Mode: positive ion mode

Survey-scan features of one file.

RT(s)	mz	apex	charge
1064	561.510	3.9e1	-
1064	530.462	1.6e1	-
1064	870.812	1.3e1	-
1064	590.575	5.2e1	-
1064	593.584	5.1e1	-
1064	672.642	3.5e1	-
1064	556.578	2.5e1	-
1064	533.479	2.4e1	-
1064	569.596	2.1e1	-
1064	482.459	1.9e1	-
1064	304.989	1.5e1	-
1065	623.616	5.2e1	-
1065	588.559	4.2e1	-
1065	670.636	3.2e1	-
1065	660.640	5.6e1	-
1065	674.652	4.9e1	-
1065	602.570	4.6e1	-
1065	540.556	4.4e1	-
1065	524.521	3.9e1	-
1065	583.594	2.6e1	-
1065	129.997	2.2e1	-
1065	507.461	1.7e1	-
1065	540.441	7.9e0	-
1066	630.590	5.4e1	-
1066	619.594	4.7e1	-
1066	676.681	4.7e1	-
1066	595.594	4.5e1	-
1066	617.575	4.0e1	-
1066	611.622	3.1e1	-
1066	537.514	2.9e1	-
1066	655.588	2.6e1	-
1066	538.541	5.3e1	-
1066	607.591	5.2e1	-
1066	565.545	4.9e1	-
1066	574.530	4.8e1	-
1066	647.631	4.8e1	-
1066	572.526	3.0e1	-
1066	697.635	2.3e1	-
1066	509.488	2.2e1	-
1066	484.493	1.7e1	-
1067	587.527	4.4e1	-
1067	645.607	4.4e1	-
1068	651.660	3.8e1	-
1068	705.687	2.9e1	-
1069	117.964	4.8e1	-
1069	104.510	3.6e1	-
1069	439.818	3.5e1	-
1069	261.878	3.4e1	-
1070	165.990	5.8e1	-
1070	196.000	1.8e1	-
1070	185.991	4.3e1	-
1070	156.974	3.7e1	-
1070	124.965	2.2e1	-
1071	283.917	2.7e1	-
1071	158.005	2.5e1	-
1071	300.905	4.7e1	-
1071	214.901	2.0e1	-
1072	125.964	2.2e1	-
1073	313.822	4.3e1	-
1073	217.869	1.6e1	-
1073	253.922	3.9e1	-
1073	477.723	1.3e1	-
1074	133.936	3.9e1	-
1074	293.867	3.8e1	-
1074	294.875	3.3e1	-
1074	139.928	2.3e1	-
1074	174.966	3.5e1	-
1074	170.979	1.0e1	-
1075	256.904	2.7e1	-
1075	449.806	2.2e1	-
1075	328.903	1.4e1	-
1075	169.985	5.4e1	-
1075	115.974	3.4e1	-
1075	151.957	2.0e1	-
1075	127.971	1.6e1	-
1075	108.961	1.4e1	-
1076	171.996	4.5e1	-
1076	131.938	3.7e1	-
1076	277.867	1.5e1	-
1076	275.896	5.6e1	-
1076	494.815	3.2e1	-
1076	144.990	3.0e1	-
1077	110.523	4.1e1	-
1077	260.883	2.8e1	-
1077	117.939	1.9e1	-
1077	127.456	1.4e1	-
1077	136.464	1.4e1	-
1077	169.982	5.6e1	-
1077	129.964	1.5e1	-
1077	179.003	1.1e1	-
1078	156.008	3.6e1	-
1078	139.002	1.7e1	-
1078	183.989	3.5e1	-
1079	185.993	4.7e1	-
1079	184.985	2.7e1	-
1079	176.978	1.4e1	-
1079	130.015	1.5e1	-
1079	125.477	1.3e1	-
1079	364.802	1.1e1	-
1080	151.962	1.2e1	-
